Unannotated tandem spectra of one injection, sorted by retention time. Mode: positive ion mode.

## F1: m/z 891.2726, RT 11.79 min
[891.2747,100%]
[889.7394,4%]
[889.6204,32%]
[889.2863,22%]
[888.6328,5%]
[888.3004,10%]
[887.9655,6%]
[887.6302,5%]
[884.6059,5%]
[839.5681,5%]
[825.5546,6%]
[782.5355,4%]
[781.5286,6%]
[767.5156,4%]
[737.5027,6%]
[723.4849,8%]
[679.4623,8%]
[666.4429,7%]
[665.4457,11%]
[652.4344,5%]
[651.4252,6%]
[621.4174,11%]
[607.3995,6%]
[563.3768,9%]
[549.3606,7%]
[505.3372,8%]
[491.3202,9%]
[447.2929,11%]
[389.2502,9%]
[375.2393,5%]
[233.1772,5%]
[186.1236,4%]
[175.1335,9%]
[157.1215,5%]
[117.0896,10%]
[115.0759,7%]

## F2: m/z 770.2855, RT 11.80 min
[770.2782,43%]
[768.5197,35%]
[767.8828,41%]
[767.7680,34%]
[767.5234,65%]
[767.2726,47%]
[745.8353,36%]
[723.4816,55%]
[709.4695,100%]
[665.4390,51%]
[651.4255,80%]
[637.4163,64%]
[607.4044,83%]
[593.3873,54%]
[563.3752,38%]
[562.8688,35%]
[549.3614,78%]
[526.3362,48%]
[519.3397,34%]
[505.3319,49%]
[491.3204,34%]
[482.3115,39%]
[477.3130,50%]
[447.2926,38%]
[446.2936,40%]
[433.2799,52%]
[389.2540,45%]
[237.1583,39%]
[233.1765,43%]
[219.1605,61%]
[208.1379,35%]
[175.1370,44%]
[173.1182,36%]
[161.1195,34%]
[157.1044,42%]
[117.0898,44%]

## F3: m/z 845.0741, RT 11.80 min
[843.5693,71%]
[843.2375,100%]
[842.9044,79%]
[842.5791,25%]
[842.2429,33%]
[841.9226,20%]
[841.5890,21%]
[841.4827,9%]
[841.2467,13%]
[841.1533,8%]
[781.5338,12%]
[767.5140,8%]
[753.5059,9%]
[724.4875,9%]
[709.4814,16%]
[695.4639,8%]
[679.4499,9%]
[664.4467,10%]
[651.4276,12%]
[621.4182,9%]
[618.5096,11%]
[607.3978,18%]
[593.3869,10%]
[563.3726,9%]
[549.3611,11%]
[535.3458,12%]
[505.3350,13%]
[492.3170,8%]
[491.3212,11%]
[447.2913,16%]
[433.2783,11%]
[233.1729,12%]
[179.1178,10%]
[175.1346,14%]
[161.1203,10%]
[115.0755,10%]

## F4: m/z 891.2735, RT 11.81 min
[891.2732,100%]
[889.6194,29%]
[889.2888,22%]
[888.6301,4%]
[888.3098,7%]
[887.9660,5%]
[887.6289,4%]
[887.2729,4%]
[839.5704,5%]
[795.5405,5%]
[781.5260,7%]
[767.5131,7%]
[723.4880,6%]
[680.4641,5%]
[679.4576,7%]
[666.4542,3%]
[665.4489,12%]
[651.4277,3%]
[621.4180,10%]
[608.4074,4%]
[607.4043,6%]
[563.3770,6%]
[550.3654,3%]
[549.3622,9%]
[535.3488,4%]
[505.3350,7%]
[492.3266,3%]
[491.3172,3%]
[447.2932,7%]
[433.2793,3%]
[389.2502,7%]
[175.1340,6%]
[117.0928,8%]
[115.0774,4%]
[103.0762,3%]
[97.0645,3%]

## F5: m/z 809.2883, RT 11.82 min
[809.2863,100%]
[807.5673,40%]
[807.3201,15%]
[807.2372,32%]
[807.0681,20%]
[806.9050,34%]
[806.5652,24%]
[804.5545,18%]
[804.0322,19%]
[801.8868,15%]
[794.5319,20%]
[767.5123,26%]
[709.4689,19%]
[696.4644,17%]
[695.4621,19%]
[679.4533,20%]
[665.4411,23%]
[663.4284,15%]
[651.4250,35%]
[637.4183,17%]
[635.4080,16%]
[607.4028,18%]
[593.3771,18%]
[577.3790,16%]
[563.3829,20%]
[549.3604,25%]
[505.3309,22%]
[503.3217,15%]
[491.3181,19%]
[447.2930,15%]
[389.2501,20%]
[219.1607,17%]
[175.1330,19%]
[172.1116,17%]
[117.0900,24%]

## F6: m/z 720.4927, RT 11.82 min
[720.4907,100%]
[718.2209,42%]
[716.4885,44%]
[709.4732,62%]
[685.4529,46%]
[679.4608,45%]
[666.4402,38%]
[665.4487,63%]
[621.4146,65%]
[619.4016,41%]
[607.4034,71%]
[593.3887,63%]
[579.3757,40%]
[563.3773,66%]
[549.3614,69%]
[545.3594,40%]
[505.3325,61%]
[491.3219,41%]
[453.2932,40%]
[447.2947,83%]
[439.2771,39%]
[433.2822,50%]
[389.2503,79%]
[343.2115,38%]
[295.2021,42%]
[266.1890,46%]
[255.1586,55%]
[237.1616,52%]
[215.1457,53%]
[214.1389,39%]
[175.1342,44%]
[173.1163,42%]
[143.1116,67%]
[117.0923,69%]
[115.0755,59%]
[101.0609,46%]

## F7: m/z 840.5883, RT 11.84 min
[840.6007,93%]
[838.9008,40%]
[838.5710,100%]
[838.2282,77%]
[837.9002,74%]
[837.5721,62%]
[836.2520,40%]
[835.2498,39%]
[820.3125,34%]
[793.5336,43%]
[781.5215,30%]
[737.5032,34%]
[735.4988,31%]
[723.4941,59%]
[686.4772,32%]
[681.4442,29%]
[665.4418,48%]
[652.4314,32%]
[651.4289,54%]
[617.5117,50%]
[563.3766,84%]
[549.3621,31%]
[505.3337,30%]
[504.3220,42%]
[447.2924,48%]
[313.2046,34%]
[208.1328,34%]
[179.1169,38%]
[175.1332,68%]
[172.1087,32%]
[161.1167,38%]
[157.1245,41%]
[157.1033,35%]
[137.1013,30%]
[117.0908,64%]
[115.0769,44%]

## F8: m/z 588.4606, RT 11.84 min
[588.4584,100%]
[588.3212,3%]
[587.4112,5%]

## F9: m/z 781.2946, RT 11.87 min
[779.5286,100%]
[779.2216,21%]
[778.7795,25%]
[778.2784,20%]
[777.8715,27%]
[767.5160,25%]
[762.2836,19%]
[753.5005,24%]
[724.4895,33%]
[721.4818,21%]
[710.4767,23%]
[709.4729,22%]
[681.4551,20%]
[679.4605,26%]
[651.4309,26%]
[608.4074,30%]
[607.4002,51%]
[593.3870,59%]
[562.3612,22%]
[561.3559,25%]
[549.3589,31%]
[535.3420,22%]
[505.3386,27%]
[497.3125,24%]
[491.3192,31%]
[477.3013,32%]
[475.3016,27%]
[447.2940,39%]
[433.2760,23%]
[419.2611,20%]
[375.2345,23%]
[219.1586,32%]
[186.1211,22%]
[183.0995,20%]
[175.1318,26%]
[117.0937,25%]

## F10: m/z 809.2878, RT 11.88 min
[809.2907,100%]
[807.5559,16%]
[807.4343,10%]
[807.2288,23%]
[807.0583,9%]
[806.8977,20%]
[806.8065,13%]
[806.5552,14%]
[805.5600,11%]
[804.5449,9%]
[794.5309,10%]
[767.5090,13%]
[737.4971,12%]
[723.4823,15%]
[709.4689,13%]
[695.4549,10%]
[665.4428,10%]
[651.4257,16%]
[607.4059,11%]
[594.3899,10%]
[593.3909,10%]
[563.3715,13%]
[561.3646,10%]
[549.3578,14%]
[535.3454,11%]
[505.3319,9%]
[504.3255,13%]
[491.3232,10%]
[477.3050,10%]
[433.2739,14%]
[389.2518,11%]
[233.1768,10%]
[179.1160,9%]
[175.1331,9%]
[172.1089,9%]
[161.1154,9%]

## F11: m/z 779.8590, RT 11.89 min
[779.8594,100%]
[778.2093,28%]
[777.8805,25%]
[777.5419,14%]
[772.1996,17%]
[767.5176,12%]
[753.5004,24%]
[723.4824,21%]
[709.4727,22%]
[695.4646,13%]
[679.4545,13%]
[665.4404,15%]
[651.4287,13%]
[637.4105,12%]
[619.3934,12%]
[607.4053,24%]
[606.4031,14%]
[593.3895,13%]
[564.3757,12%]
[563.3756,16%]
[549.3550,16%]
[521.3331,12%]
[506.3389,13%]
[505.3341,21%]
[482.3138,14%]
[447.2899,18%]
[389.2530,17%]
[302.2049,12%]
[233.1776,15%]
[208.1390,15%]
[179.1177,13%]
[172.1100,13%]
[161.1173,15%]
[115.0748,13%]
[103.0746,14%]

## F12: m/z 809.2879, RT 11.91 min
[809.2889,100%]
[807.2321,23%]
[807.0817,15%]
[806.8992,23%]
[806.8094,19%]
[806.5639,23%]
[803.7818,18%]
[801.2230,14%]
[795.0192,14%]
[794.7896,15%]
[773.2601,17%]
[767.5095,20%]
[723.4919,29%]
[709.4698,15%]
[695.4518,19%]
[651.4323,24%]
[637.4066,14%]
[621.4112,18%]
[613.3990,14%]
[607.4055,20%]
[579.3705,16%]
[563.3769,23%]
[549.3557,14%]
[505.3375,29%]
[503.3204,17%]
[491.3190,23%]
[475.3065,16%]
[447.2936,16%]
[446.2794,18%]
[433.2755,18%]
[389.2528,18%]
[219.1601,14%]
[186.1204,18%]
[175.1317,21%]
[117.0922,23%]
[113.0606,14%]

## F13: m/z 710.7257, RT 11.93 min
[710.7281,100%]
[707.7260,6%]
[707.4681,5%]
[705.9932,5%]
[705.7276,6%]
[705.4778,7%]
[705.2238,10%]
[704.9883,5%]
[704.2390,5%]
[666.4553,6%]
[665.4448,9%]
[651.4255,7%]
[621.4182,8%]
[619.4006,4%]
[607.4042,12%]
[594.3898,5%]
[593.3922,6%]
[591.3707,4%]
[563.3757,8%]
[549.3603,10%]
[510.3299,6%]
[505.3356,11%]
[491.3181,12%]
[477.3015,5%]
[447.2931,13%]
[445.2831,4%]
[433.2809,6%]
[430.2727,5%]
[395.2454,6%]
[389.2521,8%]
[375.2356,6%]
[175.1342,8%]
[173.1183,5%]
[157.1059,8%]
[117.0917,5%]

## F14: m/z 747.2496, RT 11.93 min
[747.2501,100%]
[745.5005,18%]
[745.0207,7%]
[744.7634,9%]
[744.5100,9%]
[743.9963,7%]
[741.7528,7%]
[740.7659,7%]
[724.4882,5%]
[723.4865,14%]
[710.4669,9%]
[709.4753,11%]
[679.4589,6%]
[666.4383,6%]
[665.4455,10%]
[651.4338,7%]
[621.4175,6%]
[607.4004,9%]
[593.3876,10%]
[563.3786,5%]
[555.3604,5%]
[549.3591,10%]
[535.3493,7%]
[533.3444,7%]
[505.3379,11%]
[491.3160,8%]
[468.2950,5%]
[448.2896,6%]
[447.2913,5%]
[433.2766,8%]
[424.2726,5%]
[389.2489,8%]
[179.1177,5%]
[161.1171,5%]
[117.0912,11%]
[115.0754,5%]

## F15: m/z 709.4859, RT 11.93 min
[709.4841,100%]
[707.4751,18%]
[707.2181,44%]
[705.2338,51%]
[704.2307,20%]
[679.4649,25%]
[666.4496,22%]
[665.4429,30%]
[651.4233,36%]
[649.4209,18%]
[621.4187,21%]
[608.4056,21%]
[607.4017,47%]
[598.4017,20%]
[593.3918,43%]
[563.3763,34%]
[561.3588,18%]
[550.3652,27%]
[549.3614,67%]
[526.3399,20%]
[505.3344,32%]
[504.3246,20%]
[492.3224,18%]
[491.3185,32%]
[453.2931,28%]
[447.2935,52%]
[433.2744,41%]
[389.2504,30%]
[233.1767,30%]
[201.1332,20%]
[175.1317,45%]
[173.1180,19%]
[161.1171,17%]
[117.0923,22%]

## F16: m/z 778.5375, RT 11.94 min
[778.5327,94%]
[776.5583,52%]
[775.5414,65%]
[773.5270,46%]
[761.9970,43%]
[753.5073,54%]
[736.4988,44%]
[724.4887,48%]
[723.4875,92%]
[709.4777,48%]
[679.4596,56%]
[665.4380,58%]
[651.4271,51%]
[621.4186,53%]
[607.4017,63%]
[570.3665,55%]
[563.3732,68%]
[549.3594,64%]
[539.3472,54%]
[535.3402,51%]
[505.3380,89%]
[497.3192,50%]
[491.3215,52%]
[447.2999,66%]
[433.2809,89%]
[390.2482,51%]
[323.2129,71%]
[236.1569,51%]
[233.1731,47%]
[175.1329,100%]
[161.1187,98%]
[157.1202,64%]
[157.1054,48%]
[117.0900,71%]
[115.0759,66%]
[101.0593,77%]

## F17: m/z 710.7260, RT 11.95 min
[710.7258,100%]
[707.4688,5%]
[705.4784,5%]
[705.2252,6%]
[704.9724,4%]
[704.2391,5%]
[701.4680,4%]
[695.4475,5%]
[679.4740,7%]
[677.4473,5%]
[666.4457,6%]
[665.4435,10%]
[652.4390,5%]
[651.4263,7%]
[621.4180,10%]
[607.4002,12%]
[593.3898,5%]
[568.3633,4%]
[563.3781,8%]
[549.3615,11%]
[535.3506,5%]
[533.3423,4%]
[505.3373,10%]
[491.3182,10%]
[448.2980,5%]
[447.2923,12%]
[433.2761,8%]
[395.2549,4%]
[389.2522,8%]
[375.2320,4%]
[331.2136,5%]
[186.1228,6%]
[175.1338,4%]
[173.1172,5%]
[157.1028,5%]
[117.0917,6%]

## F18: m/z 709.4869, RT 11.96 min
[709.4809,100%]
[707.4588,40%]
[707.2206,33%]
[705.4832,27%]
[705.2283,24%]
[696.4666,23%]
[695.4586,26%]
[679.4606,35%]
[677.4544,29%]
[665.4492,51%]
[651.4297,48%]
[621.4210,52%]
[608.4072,28%]
[607.4050,78%]
[593.3893,26%]
[563.3759,37%]
[549.3629,49%]
[540.3566,22%]
[533.8500,21%]
[511.3334,24%]
[505.3356,34%]
[492.3232,23%]
[491.3200,31%]
[482.3179,23%]
[447.2916,52%]
[433.2800,44%]
[424.2762,30%]
[389.2525,21%]
[331.2136,21%]
[288.1940,23%]
[233.1753,38%]
[186.1231,31%]
[179.1135,27%]
[175.1360,41%]
[161.1174,27%]
[117.0907,27%]

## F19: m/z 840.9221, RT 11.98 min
[840.9167,89%]
[838.9388,39%]
[838.8904,39%]
[838.5699,63%]
[838.2391,38%]
[837.8968,100%]
[837.5613,86%]
[820.5440,50%]
[809.7917,41%]
[781.5244,57%]
[767.5112,46%]
[737.5004,73%]
[736.4796,51%]
[723.4872,45%]
[709.4675,44%]
[679.4614,66%]
[651.4280,39%]
[621.4229,71%]
[617.4994,42%]
[613.4793,58%]
[607.4052,47%]
[593.3897,45%]
[563.3782,58%]
[535.3356,46%]
[505.3367,44%]
[491.3226,44%]
[447.2928,95%]
[433.2770,38%]
[389.2518,68%]
[371.2354,38%]
[175.1316,49%]
[173.1157,45%]
[161.1197,40%]
[157.1229,63%]
[117.0925,94%]
[97.0637,42%]

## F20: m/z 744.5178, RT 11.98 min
[744.5074,59%]
[741.7626,57%]
[741.5004,51%]
[740.5049,41%]
[723.4886,82%]
[709.4692,68%]
[695.4561,37%]
[679.4606,54%]
[666.4478,42%]
[665.4485,52%]
[663.4288,38%]
[652.4324,34%]
[651.4265,72%]
[622.4171,35%]
[621.4155,47%]
[608.4095,35%]
[607.4052,100%]
[593.3887,38%]
[563.3752,61%]
[555.3561,45%]
[549.3578,66%]
[505.3344,68%]
[504.3285,48%]
[491.3202,69%]
[477.3029,41%]
[447.2918,57%]
[433.2739,48%]
[389.2530,41%]
[375.2358,36%]
[233.1721,48%]
[219.1641,42%]
[179.1151,43%]
[175.1303,49%]
[173.1194,35%]
[161.1177,33%]

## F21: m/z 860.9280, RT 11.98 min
[860.9318,32%]
[859.2677,12%]
[858.9198,10%]
[858.5769,19%]
[858.2510,45%]
[857.9179,68%]
[857.5868,90%]
[857.2529,100%]
[857.0714,12%]
[856.9183,75%]
[856.7896,10%]
[856.5898,8%]
[845.5575,10%]
[811.5312,8%]
[781.5224,12%]
[723.4920,7%]
[710.4886,8%]
[665.4455,12%]
[607.4088,7%]
[593.3862,9%]
[562.3600,8%]
[549.3629,11%]
[505.3348,8%]
[477.3016,8%]
[433.2787,11%]
[389.2507,8%]
[375.2457,9%]
[231.1657,7%]
[219.1613,9%]
[201.1504,8%]
[186.1234,8%]
[175.1311,9%]
[173.1174,7%]
[157.1138,10%]
[117.0933,17%]
[115.0741,9%]

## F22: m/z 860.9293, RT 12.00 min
[860.9320,29%]
[859.2671,9%]
[858.9330,20%]
[858.5882,20%]
[858.2491,29%]
[857.9194,66%]
[857.5870,73%]
[857.2516,100%]
[857.1628,6%]
[857.0764,9%]
[856.9197,54%]
[855.9542,7%]
[839.5646,6%]
[828.2336,6%]
[825.5552,6%]
[799.8315,6%]
[723.4905,7%]
[721.4536,6%]
[709.4692,6%]
[665.4449,6%]
[608.4182,6%]
[607.4027,7%]
[593.3869,6%]
[549.3575,7%]
[535.3451,6%]
[533.8540,7%]
[505.3392,9%]
[447.2952,7%]
[389.2549,7%]
[375.2341,9%]
[332.2129,7%]
[233.1705,6%]
[208.1342,7%]
[175.1307,6%]
[157.1073,7%]
[117.0918,9%]

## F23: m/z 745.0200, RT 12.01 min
[745.0244,55%]
[741.9971,30%]
[741.7531,50%]
[741.4962,36%]
[724.4931,30%]
[723.4901,100%]
[710.9644,31%]
[710.4717,36%]
[709.4708,31%]
[665.4483,38%]
[651.4286,55%]
[621.4149,36%]
[608.3997,36%]
[607.4031,47%]
[593.3873,36%]
[591.3917,36%]
[563.3800,54%]
[549.3596,30%]
[548.3521,45%]
[535.3488,34%]
[505.3335,44%]
[491.3186,47%]
[477.3043,34%]
[475.3084,32%]
[453.2905,39%]
[448.2982,37%]
[447.2966,41%]
[433.2785,40%]
[389.2522,31%]
[331.2090,35%]
[230.1472,30%]
[175.1339,31%]
[161.1179,32%]
[143.1106,34%]
[117.0905,36%]
[115.0777,39%]

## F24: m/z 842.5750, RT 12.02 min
[842.5756,100%]
[840.9219,25%]
[840.5875,31%]
[840.4935,20%]
[839.9230,9%]
[839.5661,13%]
[839.4936,25%]
[838.9105,9%]
[838.5761,7%]
[835.2491,7%]
[798.5280,7%]
[781.5374,12%]
[754.5151,7%]
[737.5040,12%]
[723.4890,10%]
[709.4758,7%]
[695.4490,9%]
[679.4550,12%]
[677.4482,9%]
[665.4478,10%]
[622.4200,14%]
[621.4153,24%]
[617.5100,15%]
[613.4792,13%]
[607.4011,12%]
[593.3933,9%]
[563.3776,14%]
[549.3620,7%]
[505.3391,16%]
[491.3213,7%]
[477.3072,9%]
[447.2931,10%]
[233.1769,8%]
[175.1334,8%]
[161.1168,7%]
[117.0910,13%]

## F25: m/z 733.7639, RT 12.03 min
[731.5005,67%]
[731.2475,62%]
[731.1566,51%]
[730.9904,72%]
[730.8254,42%]
[730.4950,59%]
[723.4852,54%]
[709.4695,97%]
[695.4492,44%]
[679.4511,68%]
[677.4494,41%]
[666.4420,46%]
[665.4490,89%]
[651.4241,90%]
[621.4218,52%]
[608.4077,66%]
[607.4059,100%]
[593.3876,75%]
[590.3858,42%]
[563.3770,87%]
[561.3610,68%]
[550.3669,46%]
[549.3563,89%]
[505.3356,66%]
[491.3212,60%]
[459.2990,41%]
[447.2907,88%]
[433.2761,86%]
[389.2522,53%]
[373.2316,44%]
[234.1760,47%]
[219.1611,60%]
[186.1249,60%]
[179.1165,58%]
[175.1346,50%]
[117.0925,71%]

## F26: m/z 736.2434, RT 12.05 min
[736.2458,100%]
[734.0157,6%]
[733.5015,7%]
[732.9970,8%]
[732.7330,9%]
[730.7452,7%]
[723.4908,8%]
[709.4713,10%]
[665.4464,19%]
[651.4303,10%]
[621.4142,8%]
[607.4031,21%]
[594.3937,6%]
[593.3873,8%]
[584.3840,9%]
[563.3798,11%]
[549.3647,11%]
[535.3472,11%]
[533.3535,6%]
[505.3353,8%]
[491.3207,15%]
[475.3063,7%]
[453.8005,6%]
[447.2945,10%]
[433.2786,11%]
[431.2834,9%]
[424.2689,8%]
[389.2521,6%]
[331.2110,7%]
[233.1763,8%]
[219.1606,6%]
[175.1337,13%]
[161.1165,8%]
[157.1236,6%]
[117.0911,15%]
[115.0784,7%]

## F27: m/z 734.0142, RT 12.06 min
[732.4891,49%]
[731.4984,36%]
[731.2498,49%]
[731.1635,43%]
[731.0016,88%]
[730.7550,53%]
[730.4901,40%]
[723.4885,73%]
[710.4718,38%]
[709.4722,56%]
[695.4545,34%]
[665.4459,100%]
[651.4348,74%]
[642.4169,33%]
[637.4135,31%]
[621.4208,47%]
[620.4076,38%]
[613.3975,46%]
[607.4036,91%]
[593.3887,87%]
[563.3774,50%]
[555.3625,31%]
[550.3684,48%]
[549.3610,65%]
[517.3384,37%]
[511.3374,37%]
[505.3344,67%]
[491.3180,67%]
[447.2936,53%]
[445.2759,39%]
[419.2589,32%]
[375.2387,34%]
[175.1328,37%]
[157.1033,32%]
[147.1036,32%]
[117.0916,62%]

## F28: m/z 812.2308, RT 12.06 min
[812.2302,19%]
[810.5557,16%]
[810.2947,29%]
[810.2371,14%]
[810.0492,32%]
[809.7934,73%]
[809.5454,100%]
[809.4331,10%]
[809.2944,58%]
[809.2316,13%]
[809.0438,38%]
[808.8868,23%]
[808.7999,13%]
[808.5578,32%]
[808.3087,10%]
[808.2249,13%]
[798.5276,9%]
[794.7830,9%]
[773.5292,10%]
[773.0250,15%]
[772.7636,14%]
[771.2900,11%]
[753.5051,10%]
[709.4797,10%]
[665.4496,10%]
[651.4297,10%]
[621.4147,10%]
[593.3799,14%]
[563.3715,13%]
[549.3610,19%]
[526.3331,10%]
[505.3334,18%]
[491.3148,15%]
[419.2614,11%]
[375.2356,15%]
[175.1310,13%]

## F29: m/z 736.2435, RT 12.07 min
[736.2439,100%]
[734.2681,5%]
[733.7625,10%]
[733.2471,7%]
[732.7437,8%]
[730.9997,5%]
[730.4921,5%]
[723.4865,9%]
[721.4788,5%]
[709.4747,9%]
[665.4462,12%]
[651.4293,14%]
[642.4233,5%]
[621.4194,13%]
[607.4053,14%]
[598.3987,7%]
[597.3860,7%]
[593.3881,9%]
[568.3718,5%]
[563.3748,9%]
[550.3661,9%]
[549.3605,11%]
[535.3439,6%]
[533.3462,6%]
[510.3336,5%]
[505.3357,8%]
[491.3232,10%]
[447.2942,6%]
[446.2946,5%]
[433.2808,6%]
[389.2534,5%]
[317.2129,5%]
[313.2010,5%]
[233.1744,7%]
[161.1152,5%]
[117.0925,7%]

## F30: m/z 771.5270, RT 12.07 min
[771.5261,100%]
[769.5239,11%]
[769.2655,12%]
[768.5228,12%]
[767.5188,32%]
[767.2753,14%]
[767.0263,10%]
[766.5433,10%]
[736.4873,13%]
[723.4837,17%]
[709.4711,22%]
[681.4344,12%]
[679.4483,12%]
[665.4395,22%]
[651.4329,12%]
[621.4144,16%]
[607.4041,18%]
[605.3905,10%]
[593.3872,16%]
[585.3854,11%]
[563.3781,16%]
[549.3607,19%]
[548.8562,11%]
[535.3474,14%]
[533.8531,10%]
[505.3353,16%]
[491.3192,18%]
[447.2881,12%]
[433.2791,19%]
[389.2526,18%]
[291.2204,11%]
[175.1339,14%]
[161.1190,13%]
[117.0927,10%]
[115.0761,11%]

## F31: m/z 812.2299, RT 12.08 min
[812.2293,10%]
[810.5466,12%]
[810.2936,13%]
[810.0455,41%]
[809.8879,6%]
[809.7930,67%]
[809.5443,100%]
[809.2924,90%]
[809.2250,22%]
[809.0397,46%]
[808.8877,15%]
[808.7960,7%]
[808.5513,24%]
[808.3156,7%]
[808.2147,10%]
[798.2827,8%]
[781.5288,9%]
[773.5150,7%]
[772.7683,8%]
[772.5160,8%]
[767.5163,8%]
[723.4902,8%]
[710.4721,6%]
[665.4476,7%]
[651.4296,12%]
[637.4127,6%]
[621.4218,8%]
[607.4036,10%]
[593.3879,7%]
[549.3600,7%]
[505.3380,9%]
[491.3216,6%]
[447.2929,8%]
[433.2775,7%]
[233.1739,7%]
[117.0907,7%]

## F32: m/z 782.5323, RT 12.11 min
[782.5395,40%]
[780.8671,27%]
[780.6510,9%]
[780.5294,53%]
[780.1930,59%]
[779.8593,100%]
[779.6049,11%]
[779.5265,81%]
[778.5286,14%]
[767.5060,12%]
[762.2601,9%]
[761.7542,9%]
[739.4689,12%]
[738.4924,9%]
[709.4755,10%]
[695.4667,9%]
[679.4586,14%]
[651.4308,10%]
[637.4133,10%]
[621.4169,10%]
[608.4006,9%]
[607.4050,15%]
[593.3864,12%]
[563.3729,10%]
[549.3625,15%]
[536.3522,10%]
[432.2745,9%]
[419.2725,11%]
[388.2472,9%]
[381.2328,10%]
[375.2356,10%]
[259.1686,9%]
[231.1592,9%]
[175.1326,13%]
[157.0995,10%]
[115.0750,15%]

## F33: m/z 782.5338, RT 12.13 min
[782.5428,15%]
[780.8606,17%]
[780.5273,33%]
[780.1921,70%]
[780.0746,8%]
[779.8612,100%]
[779.5228,57%]
[778.8842,9%]
[778.5481,8%]
[778.2766,7%]
[768.5083,8%]
[762.2463,8%]
[753.4924,10%]
[739.4852,8%]
[723.4875,14%]
[709.4685,9%]
[695.4544,11%]
[679.4614,8%]
[678.4548,8%]
[621.4137,8%]
[612.4018,8%]
[607.4042,8%]
[594.3879,8%]
[593.3878,9%]
[561.3626,8%]
[549.3651,16%]
[505.3375,9%]
[477.2990,10%]
[473.3055,7%]
[447.2931,11%]
[433.2780,9%]
[389.2487,8%]
[375.2401,16%]
[266.1792,7%]
[179.1157,10%]
[173.1184,9%]

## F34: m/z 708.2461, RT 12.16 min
[705.2219,59%]
[704.9858,50%]
[695.4530,57%]
[679.4572,79%]
[665.4427,57%]
[651.4269,61%]
[621.4214,52%]
[619.3989,37%]
[608.3998,42%]
[607.4011,85%]
[606.4051,46%]
[594.3820,46%]
[593.3945,67%]
[575.3801,46%]
[563.3791,87%]
[561.3526,57%]
[549.3591,50%]
[535.3400,49%]
[505.3353,100%]
[491.3215,85%]
[482.8186,42%]
[482.3146,42%]
[448.2917,44%]
[447.2924,76%]
[433.2757,49%]
[424.2744,43%]
[419.2575,58%]
[389.2537,87%]
[375.2365,42%]
[288.1898,50%]
[237.1589,45%]
[208.1373,42%]
[201.1330,37%]
[175.1348,46%]
[173.1169,50%]
[117.0907,63%]

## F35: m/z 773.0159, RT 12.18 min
[773.0162,100%]
[771.2745,16%]
[771.0369,5%]
[770.7889,8%]
[770.5363,8%]
[770.0201,5%]
[769.5175,8%]
[767.5139,11%]
[767.2707,6%]
[767.0198,6%]
[753.4990,6%]
[709.4707,11%]
[695.4526,6%]
[666.4532,6%]
[665.4464,8%]
[651.4330,8%]
[621.4182,6%]
[608.4050,9%]
[607.4006,9%]
[593.3853,9%]
[584.3821,6%]
[563.3792,7%]
[549.3599,9%]
[533.3451,7%]
[505.3347,10%]
[504.8270,6%]
[497.3201,6%]
[491.3182,8%]
[447.2936,9%]
[433.2757,9%]
[389.2498,7%]
[179.1171,7%]
[175.1322,5%]
[143.1076,7%]
[113.0595,6%]
[103.0771,6%]

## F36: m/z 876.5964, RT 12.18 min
[876.5970,100%]
[874.9433,50%]
[874.6099,20%]
[873.6320,17%]
[872.9490,13%]
[872.5844,17%]
[872.2474,20%]
[857.5859,14%]
[857.2598,12%]
[856.9169,23%]
[853.5887,14%]
[839.5668,14%]
[835.3074,12%]
[811.4638,12%]
[767.5130,14%]
[737.5108,14%]
[724.4886,14%]
[723.4834,24%]
[679.4655,18%]
[678.4345,15%]
[665.4523,18%]
[621.4153,18%]
[607.3990,28%]
[563.3738,13%]
[545.3632,17%]
[505.3380,18%]
[491.3258,19%]
[448.3011,14%]
[447.2888,20%]
[433.2748,12%]
[389.2468,34%]
[291.2203,18%]
[233.1766,22%]
[175.1323,12%]
[173.1185,12%]
[115.0733,16%]

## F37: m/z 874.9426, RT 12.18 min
[874.9391,40%]
[873.2773,24%]
[872.9288,25%]
[872.5891,50%]
[872.2554,84%]
[871.9260,100%]
[871.8503,47%]
[871.5910,50%]
[871.3332,32%]
[870.6011,22%]
[857.2388,28%]
[848.8780,21%]
[781.5323,31%]
[737.5067,22%]
[723.4832,20%]
[679.4562,52%]
[665.4448,33%]
[621.4161,20%]
[607.4070,19%]
[564.3790,20%]
[563.3749,52%]
[549.3657,21%]
[505.3400,42%]
[503.3166,22%]
[493.3197,21%]
[491.3202,29%]
[447.2885,28%]
[331.2135,24%]
[233.1755,26%]
[175.1327,41%]
[173.1165,22%]
[161.1120,31%]
[157.1203,31%]
[117.0906,50%]
[115.0749,33%]
[97.0633,20%]

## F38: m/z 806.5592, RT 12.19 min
[806.5589,97%]
[803.9292,54%]
[803.8000,57%]
[803.5413,53%]
[782.5312,61%]
[780.5222,76%]
[767.5085,62%]
[761.7548,59%]
[753.4949,58%]
[723.4851,92%]
[709.4615,73%]
[696.4590,61%]
[695.4581,73%]
[679.4421,72%]
[665.4453,61%]
[651.4283,60%]
[621.4146,98%]
[607.4040,90%]
[593.3912,58%]
[563.3711,100%]
[549.3653,56%]
[535.3485,60%]
[505.3322,92%]
[491.3162,78%]
[490.3146,56%]
[477.3060,56%]
[447.2934,81%]
[389.2523,70%]
[219.1601,55%]
[175.1315,60%]
[161.1190,72%]
[143.1078,55%]
[117.0927,70%]

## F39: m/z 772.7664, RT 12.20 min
[772.7675,100%]
[771.0388,5%]
[770.5390,5%]
[770.2811,8%]
[770.0289,5%]
[767.5162,9%]
[766.2878,5%]
[753.4957,6%]
[736.4961,5%]
[723.4849,12%]
[710.4785,5%]
[709.4718,9%]
[695.4563,7%]
[665.4466,10%]
[651.4324,10%]
[621.4166,6%]
[607.4028,11%]
[593.3883,9%]
[563.3762,5%]
[549.3602,13%]
[540.3627,5%]
[535.3451,5%]
[533.3407,5%]
[505.3348,7%]
[504.3280,5%]
[503.3170,5%]
[491.3190,10%]
[447.2923,9%]
[424.2658,5%]
[419.2591,6%]
[389.2534,6%]
[175.1332,6%]
[173.1186,4%]
[117.0915,8%]
[115.0772,4%]
[97.0642,4%]

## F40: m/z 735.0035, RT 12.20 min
[735.0037,100%]
[731.8335,18%]
[731.5060,18%]
[731.2601,19%]
[731.0000,22%]
[730.7446,18%]
[729.5226,19%]
[723.4879,36%]
[710.4708,19%]
[709.4728,18%]
[665.4418,53%]
[652.4293,20%]
[651.4297,29%]
[621.4215,22%]
[607.4015,45%]
[594.3873,18%]
[593.3887,32%]
[563.3762,37%]
[549.3605,33%]
[535.3450,21%]
[505.3374,39%]
[491.3194,39%]
[482.8142,17%]
[448.3004,18%]
[447.2931,17%]
[439.2779,17%]
[433.2772,19%]
[424.2687,18%]
[389.2509,24%]
[375.2369,18%]
[331.2105,18%]
[179.1169,24%]
[175.1332,34%]
[173.1192,20%]
[161.1202,23%]
[115.0748,21%]

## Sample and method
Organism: Cyanobacteria
Instrument: maXis
Data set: Cyanobacteria Plate 32 33 34
